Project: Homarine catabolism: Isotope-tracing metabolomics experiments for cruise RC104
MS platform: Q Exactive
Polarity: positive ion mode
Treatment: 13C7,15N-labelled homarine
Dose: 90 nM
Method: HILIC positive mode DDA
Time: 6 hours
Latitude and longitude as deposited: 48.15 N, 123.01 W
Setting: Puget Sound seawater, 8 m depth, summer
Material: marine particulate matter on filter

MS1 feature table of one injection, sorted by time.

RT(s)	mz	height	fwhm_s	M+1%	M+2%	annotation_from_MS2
969	95.0496	6.1e4	15	-	-
988	166.0461	5.1e5	13	-	-
1000	116.0708	6.9e4	28	-	-
1002	133.0972	1.1e5	28	-	-
1008	166.0460	5.1e5	13	-	-
1014	166.0461	5.1e5	6	-	-
1018	95.0488	5.8e4	7	10	-
1021	115.1232	3.7e5	824	-	-
1028	95.0496	6.6e4	14	-	-
1049	95.0496	7.4e4	24	8	-
1054	180.0443	2.4e5	728	-	-
1056	102.1281	6.2e4	777	-	-
1072	95.0495	7.9e4	20	-	-
1078	95.0495	7.4e4	7	-	-
1082	166.0461	5.1e5	71	-	-
1088	95.0496	7.9e4	9	-	-
1088	194.0845	6.1e4	140	-	-
1153	339.2639	1.0e5	465	-	-
1164	175.1189	1.7e5	42	7	-	Arginine, C6H14N4O2 [M+H]+
1177	194.0845	5.7e4	86	-	-
1195	95.0496	1.1e5	115	-	-
1210	95.0495	1.2e5	12	-	-
1221	95.0496	1.1e5	5	-	-
1241	95.0496	1.3e5	21	-	-
1263	95.0496	1.4e5	21	-	-
1266	194.0845	6.2e4	164	-	-
1301	95.0496	1.6e5	86	-	-
1355	95.0496	1.7e5	7	-	-
1371	247.9830	7.8e4	384	-	-
1373	143.0395	4.4e5	427	-	-
1389	197.0083	2.3e5	493	11	14
1389	182.0315	1.4e5	322	-	-
1389	157.0284	6.9e4	215	-	-
1390	181.0307	6.0e5	455	4	-
1390	155.9817	2.2e5	50	13	-
1390	119.0397	2.0e5	396	-	-
1390	239.0212	1.1e5	346	-	-
1390	237.9871	8.2e4	384	-	-
1390	203.9933	5.8e4	381	-	-
1392	123.0404	9.6e6	523	4	15
1392	124.0412	1.2e6	522	-	-
1392	82.0143	5.3e5	61	3	18
1392	313.0000	2.1e5	365	-	-
1392	231.9828	8.4e4	364	-	-
1392	269.0102	7.8e4	60	-	-
1392	318.1118	7.4e4	499	-	-
1393	97.9917	1.2e6	520	2	-
1393	102.0222	1.9e5	49	-	-
1393	158.0148	1.2e5	38	-	-
1394	142.0516	3.5e5	308	-	-
1394	199.0413	1.3e5	144	-	-
1394	225.0205	1.1e5	322	7	-
1396	141.0508	2.7e6	517	4	-
1396	183.0284	1.5e5	466	-	-
1396	182.0774	1.2e5	67	7	-
1396	125.0445	7.4e4	519	-	-
1396	314.9975	5.9e4	67	-	-
1399	101.0255	1.5e5	50	-	-
1400	143.0484	4.1e5	302	-	-
1401	166.0461	8.5e5	326	12	14
1401	143.0395	3.5e5	24	-	-
1401	140.9971	7.0e4	64	-	-
1403	116.0021	1.6e5	63	-	-
1404	100.0247	1.2e6	57	2	1
1404	143.0301	1.4e5	43	13	14
1404	120.0237	1.3e5	64	-	-
1406	83.0151	7.4e4	52	-	-
1407	74.0971	2.8e6	525	4	-
1407	98.0968	7.7e4	812	-	-
1409	259.1473	5.5e5	278	14	-
1409	118.0351	2.2e5	51	15	-
1410	182.0236	1.2e5	527	-	-
1410	219.9892	5.8e4	11	-	-
1411	96.0812	1.9e5	426	-	-
1413	284.9268	8.9e4	24	31	30
1413	244.9344	8.8e4	24	22	29
1421	122.0064	1.4e6	35	12	15
1421	163.0327	1.6e5	38	-	-
1421	165.0120	1.0e5	29	-	-
1424	95.0496	5.9e5	44	-	-
1424	96.9577	2.1e5	34	-	-
1424	103.0869	7.9e4	6	-	-
1424	116.1072	6.9e4	111	-	-
1426	120.9724	1.6e6	42	13	14
1426	82.5376	3.7e5	44	-	-
1426	137.9837	2.4e5	36	-	-
1426	140.9713	1.6e5	39	-	-
1426	128.5754	8.8e4	7	-	-
1426	128.9798	6.1e4	7	-	-
1427	162.9289	5.0e5	38	-	-
1428	180.9638	1.3e5	33	-	-
1428	140.0168	7.8e4	43	-	-
1428	128.9799	6.9e4	15	-	-
1430	136.9497	1.9e5	37	-	-
1430	139.1229	7.9e4	103	-	-
1431	203.9555	1.6e5	32	-	-
1431	161.9987	1.4e5	31	-	-
1432	188.9415	3.5e5	48	-	-
1432	601.8459	7.9e4	6	-	-
1432	189.9572	7.4e4	43	-	-
1432	206.9431	5.9e4	21	-	-
1433	87.0922	1.0e6	692	-	-
1433	128.9269	9.5e4	3	-	-
1433	486.8519	6.5e4	10	-	-
1433	212.0739	5.6e4	36	-	-
1434	215.0891	7.4e4	48	-	-
1435	73.5324	6.3e4	8	-	-
1436	233.1118	1.1e5	46	-	-
1436	160.9646	1.1e5	21	-	-
1437	202.9214	6.8e5	46	-	-
1437	228.9339	2.4e5	47	-	-
1437	212.0950	1.4e5	16	-	-
1437	391.2838	1.1e5	4	-	-
1438	94.5471	1.1e5	16	-	-
1438	187.9779	1.0e5	26	-	-
1438	253.9163	6.5e4	18	-	-
1440	128.9802	1.3e5	16	-	-
1440	229.9497	1.1e5	26	-	-
1440	334.8648	7.9e4	25	-	-
1440	442.8620	6.5e4	36	-	-
1440	102.0917	6.1e4	43	-	-
1441	254.9131	7.3e4	44	-	-
1441	159.0304	5.8e4	28	-	-
1442	402.8697	1.2e5	29	-	-
1443	215.0887	9.3e4	7	-	-
1444	95.0496	8.1e5	18	-	-
1444	129.0305	7.4e4	7	-	-
1445	129.3330	2.6e5	11	-	-
1445	749.8013	8.0e4	5	-	-
1445	128.9337	7.1e4	34	-	-
1445	352.8752	6.9e4	32	-	-
1445	455.8452	6.1e4	14	-	-
1446	94.5467	1.2e5	98	-	-
1447	74.0607	6.3e5	15	-	-
1447	128.9327	6.9e4	12	-	-
1447	87.0558	6.6e4	15	-	-
1447	480.8216	5.8e4	17	-	-
1448	484.8952	1.2e5	30	-	-
1448	541.8150	7.9e4	8	-	-
1448	426.8491	6.8e4	13	-	-
1448	549.3659	6.4e4	4	-	-
1449	128.9260	1.6e5	19	-	-
1449	686.8304	5.8e4	10	-	-
1450	126.1027	6.6e4	14	-	-
1451	128.9805	1.8e5	13	-	-
1451	739.8148	7.1e4	12	-	-
1451	312.9072	6.5e4	14	-	-
1452	83.0609	5.6e5	9	-	-
1452	292.8759	2.4e5	3	-	-
1452	104.0086	1.6e5	26	-	-
1452	88.0955	7.0e4	40	-	-
1452	60.0451	1.3e6	37	-	-
1452	112.0953	8.6e4	29	-	-
1452	128.9340	7.0e4	38	-	-
1452	128.9748	6.7e4	18	-	-
1453	414.8497	1.0e5	61	-	-
1453	129.0896	7.5e4	24	-	-
1453	128.9292	6.9e4	14	-	-
1454	129.3329	2.9e5	8	-	-
1454	128.8169	1.4e5	12	-	-
1454	216.0936	7.3e4	27	-	-
1454	572.8060	5.7e4	24	-	-
1455	130.9577	1.2e6	27	-	-
1455	444.8537	1.0e5	7	-	-
1456	128.9263	1.8e5	31	-	-
1456	374.8573	1.7e5	44	-	-
1457	603.8183	9.3e4	8	-	-
1457	400.8697	9.1e4	36	-	-
1457	504.8365	7.1e4	23	-	-
1457	128.9720	7.8e4	24	-	-
1457	508.8352	6.2e4	27	-	-
1458	129.0301	7.1e4	7	-	-
1458	124.0439	6.2e4	7	-	-
1459	440.8291	9.0e4	16	-	-
1459	73.0848	8.9e4	812	-	-
1459	100.1125	7.6e4	5	-	-
1459	372.8929	6.3e4	28	-	-
1460	128.9365	7.2e4	10	-	-
1460	509.8497	5.6e4	22	-	-
1461	128.9690	1.2e5	12	-	-
1461	215.0887	8.9e4	11	-	-
1461	594.8017	7.1e4	7	-	-
1461	771.7824	6.4e4	11	-	-
1461	129.0901	5.9e4	14	-	-
1461	751.7745	5.9e4	10	-	-
1462	697.3214	6.6e4	10	-	-
1463	74.0607	9.0e5	22	-	-
1463	634.8198	1.4e5	14	-	-
1463	602.8497	8.6e4	8	-	-
1463	823.2948	5.8e4	9	-	-
1464	128.9804	1.9e5	9	-	-
1464	644.3398	1.3e5	11	-	-
1464	591.8578	8.1e4	16	-	-
1464	667.7925	7.3e4	7	-	-
1464	233.9891	7.0e4	30	-	-
1465	895.7842	7.3e4	27	-	-
1466	119.0817	2.6e5	4	-	-
1466	124.0871	7.3e4	33	-	-
1467	885.2953	1.6e5	6	-	-
1467	128.5755	3.0e5	30	-	-
1467	129.3331	2.8e5	14	-	-
1467	546.7932	7.4e4	14	-	-
1468	103.0869	2.7e5	10	-	-
1468	98.0717	1.2e5	11	-	-
1468	583.8103	7.0e4	25	-	-
1468	160.9646	6.9e4	12	-	-
1469	487.8420	1.0e5	12	-	-
1469	740.7828	9.9e4	16	-	-
1469	850.7872	8.6e4	5	-	-
1469	777.7957	5.9e4	11	-	-
1469	781.3019	5.7e4	11	-	-
1470	185.1147	1.3e5	29	-	-
1470	94.5470	1.0e5	8	-	-
1470	665.3512	7.1e4	12	-	-
1470	128.9339	5.9e4	22	-	-
1470	528.8562	2.7e5	37	-	-
1470	129.0307	1.3e5	6	-	-
1470	572.8058	1.3e5	10	-	-
1470	625.8007	7.9e4	6	-	-
1470	128.8764	7.4e4	14	-	-
1470	128.8760	6.7e4	8	-	-
1470	866.7560	6.4e4	6	-	-
1471	128.9816	1.4e5	3	-	-
1471	885.7959	1.3e5	25	-	-
1471	652.8562	1.2e5	27	-	-
1471	593.8317	8.5e4	6	-	-
1471	145.0971	8.2e4	23	-	-
1471	531.8318	6.9e4	26	-	-
1471	656.8333	6.3e4	45	-	-
1472	843.3045	2.5e5	32	-	-
1472	124.0437	5.8e4	18	-	-
1473	842.8028	8.2e5	44	-	-
1473	811.8026	4.9e5	31	18	-
1473	820.8209	1.9e5	8	-	-
1473	128.9268	1.8e5	8	-	-
1473	697.3213	9.4e4	6	-	-
1473	102.9746	8.8e4	30	-	-
1473	605.7927	8.3e4	21	-	-
1473	864.8159	7.9e4	28	-	-
1473	854.7959	7.2e4	16	-	-
1473	77.0392	5.8e4	23	-	-
1474	497.8555	1.9e5	13	-	-
1474	709.7842	9.5e4	16	-	-
1474	855.7659	9.4e4	14	-	-
1474	400.8697	7.4e4	8	-	-
1474	62.0608	6.2e4	7	-	-
1475	864.7842	2.1e5	11	-	-
1475	854.2948	1.5e5	4	-	-
1475	128.9681	1.4e5	11	-	-
1476	727.8204	6.5e5	32	-	-
1476	506.8739	3.6e5	42	-	-
1476	664.8498	2.8e5	31	-	-
1476	718.8333	1.6e5	15	-	-
1476	602.3489	1.2e5	7	-	-
1476	603.8190	1.0e5	6	-	-
1476	507.3756	7.4e4	9	-	-
1476	822.7937	5.3e5	44	-	-
1476	675.3401	3.1e5	25	-	-
1476	706.8409	3.1e5	24	-	-
1476	509.8498	8.0e4	22	-	-
1476	159.0303	6.2e4	21	-	-
1476	235.8513	6.2e4	11	-	-
1477	769.8113	5.8e5	42	-	-
1477	790.3225	2.7e5	30	-	-
1477	843.8045	1.9e5	15	-	-
1477	165.0677	7.3e4	4	-	-
1477	253.9164	6.5e4	14	-	-
1478	748.3312	3.4e5	35	-	-
1478	801.3133	3.0e5	20	-	-
1478	466.8555	2.0e5	14	-	-
1478	665.8196	2.0e5	44	-	-
1478	645.8103	1.2e5	12	-	-
1478	875.7749	1.1e5	31	-	-
1478	64.9867	8.6e4	21	-	-
1478	865.2855	8.3e4	7	-	-
1478	697.8219	6.4e4	9	-	-
1479	612.8381	3.7e5	25	-	-
1479	728.8223	8.6e4	21	-	-
1479	447.3477	7.4e4	10	-	-
1480	580.3667	2.8e5	30	-	-
1480	720.7755	2.6e5	33	-	-
1480	832.3136	2.2e5	35	67	-
1480	804.7574	2.0e5	34	-	-
1480	128.9804	1.9e5	12	-	-
1480	644.3395	1.7e5	11	53	-
1480	812.3037	1.5e5	23	-	-
1480	687.8016	1.1e5	31	-	-
1480	572.8062	1.0e5	10	-	-
1480	128.9346	9.5e4	11	-	-
1480	611.3666	7.5e4	29	-	-
1480	873.8029	7.4e5	36	-	-
1480	591.3579	2.1e5	20	-	-
1480	833.7838	1.4e5	14	-	-
1480	866.7561	1.1e5	12	-	-
1480	602.8492	1.1e5	13	-	-
1480	128.9749	9.5e4	28	-	-
1480	729.7926	9.3e4	33	-	-
1481	655.8321	2.0e5	21	-	-
1481	499.8281	1.8e5	8	-	-
1481	802.7836	9.9e4	24	-	-
1481	538.8760	8.8e4	20	-	-
1481	211.9517	8.4e4	43	-	-
1481	677.8141	7.7e4	17	-	-
1481	62.8534	5.9e4	20	-	-
1482	119.0816	3.2e5	5	-	-
1482	103.0869	3.1e5	5	-	-
1482	393.8638	2.9e5	35	-	-
1482	780.8027	2.5e5	32	-	-
1482	581.8378	2.3e5	41	-	-
1482	699.7961	6.3e4	28	-	-
1482	214.9398	6.2e4	4	-	-
1482	625.8014	5.9e4	19	-	-
1483	129.3332	3.3e5	14	-	-
1483	696.8206	2.9e5	39	-	-
1483	633.3489	2.8e5	35	-	-
1483	675.8406	1.8e5	26	-	-
1483	126.1027	1.3e5	9	-	-
1483	697.3212	7.7e4	13	-	-
1483	99.5315	6.6e4	16	-	-
1483	895.7848	6.3e4	14	-	-
1484	643.8385	7.7e5	24	-	-
1484	601.8473	6.6e5	42	-	-
1484	559.8560	5.0e5	38	-	-
1484	128.5754	3.6e5	13	-	-
1484	538.3757	1.4e5	8	-	-
1484	198.1851	6.3e4	22	-	-
1485	621.8562	2.0e6	45	-	-
1485	685.8294	6.9e5	36	-	-
1485	706.3402	4.5e5	34	-	-
1485	435.8551	3.1e5	27	-	-
1485	568.8740	2.6e5	40	-	-
1485	759.3223	2.5e5	28	-	-
1485	790.8228	1.9e5	17	-	-
1485	707.8110	1.9e5	16	-	-
1485	791.7927	1.6e5	21	-	-
1485	625.7883	9.4e4	7	-	-
1485	507.3757	8.1e4	7	-	-
1485	413.8597	3.2e5	13	-	-
1485	561.8290	1.9e5	6	-	-
1485	623.8287	1.7e5	26	-	-
1485	455.8448	9.0e4	21	-	-
1485	123.0071	8.8e4	4	-	-
1485	746.7967	8.1e4	15	-	-
1485	864.8151	5.9e4	5	-	-
1486	770.3125	1.5e5	12	-	-
1486	823.2945	8.4e4	18	-	-
1487	813.7747	8.8e4	13	-	-
1487	145.9799	6.3e4	8	-	-
1488	128.9805	1.7e5	10	-	-
1489	770.8135	1.1e5	16	-	-
1489	855.7656	7.5e4	12	-	-
1489	73.5324	6.3e4	12	-	-
1490	667.7924	7.2e4	12	-	-
1490	440.8297	7.1e4	6	-	-
1490	615.8139	6.3e4	19	-	-
1492	95.0496	9.7e5	22	-	-
1492	580.8672	1.6e5	36	-	-
